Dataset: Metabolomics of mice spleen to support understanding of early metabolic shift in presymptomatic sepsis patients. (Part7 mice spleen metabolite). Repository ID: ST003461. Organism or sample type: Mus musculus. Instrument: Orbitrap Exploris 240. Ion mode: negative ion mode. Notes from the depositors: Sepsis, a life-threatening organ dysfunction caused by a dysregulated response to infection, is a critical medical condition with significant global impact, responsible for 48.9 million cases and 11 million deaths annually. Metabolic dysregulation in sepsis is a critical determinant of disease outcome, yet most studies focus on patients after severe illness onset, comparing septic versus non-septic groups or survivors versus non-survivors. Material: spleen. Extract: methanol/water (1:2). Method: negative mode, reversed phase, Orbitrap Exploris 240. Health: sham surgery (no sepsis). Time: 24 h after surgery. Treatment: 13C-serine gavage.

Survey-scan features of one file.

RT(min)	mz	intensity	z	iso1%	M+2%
1.90	405.985	5.5e4	-	-	-
1.91	157.931	6.8e4	-	-	-
1.92	272.958	1.9e5	-	-	-
1.92	258.979	1.6e5	-	-	-
1.92	304.984	1.5e5	-	-	-
1.92	128.035	1.3e5	-	-	-
1.92	463.923	1.0e5	-	-	-
1.92	339.838	1.0e5	1	19	41
1.92	192.034	9.9e4	-	-	-
1.92	331.199	9.9e4	-	-	-
1.92	349.868	7.1e4	1	18	-
1.92	295.963	7.1e4	-	-	-
1.92	228.968	6.0e4	-	-	-
1.92	314.000	5.8e4	-	-	-
1.92	290.951	5.5e4	-	-	-
1.92	285.934	5.4e4	-	-	-
1.94	162.839	4.3e5	-	-	-
1.94	160.842	4.2e5	-	-	-
1.94	164.836	1.4e5	-	-	-
1.94	128.878	1.0e5	-	-	-
1.94	183.848	9.8e4	-	-	-
1.94	305.992	9.7e4	-	-	-
1.94	262.929	6.8e4	-	-	-
1.94	238.858	6.2e4	-	-	-
1.95	178.018	2.8e5	-	-	-
1.95	171.078	1.8e5	1	8	-
1.95	500.321	1.5e5	1	24	-
1.95	239.903	1.3e5	-	-	-
1.95	187.861	1.0e5	-	-	-
1.95	185.845	6.7e4	-	-	-
1.95	189.858	6.5e4	-	-	-
1.95	257.914	5.9e4	-	-	-
1.96	244.167	3.3e5	1	11	-
1.96	136.863	1.3e5	-	-	-
1.96	157.872	1.2e5	-	-	-
1.96	200.068	8.2e4	-	-	-
1.96	235.039	6.3e4	-	-	-
1.97	274.141	3.9e5	1	13	-
1.97	134.865	3.5e5	-	-	-
1.97	155.874	1.9e5	-	-	-
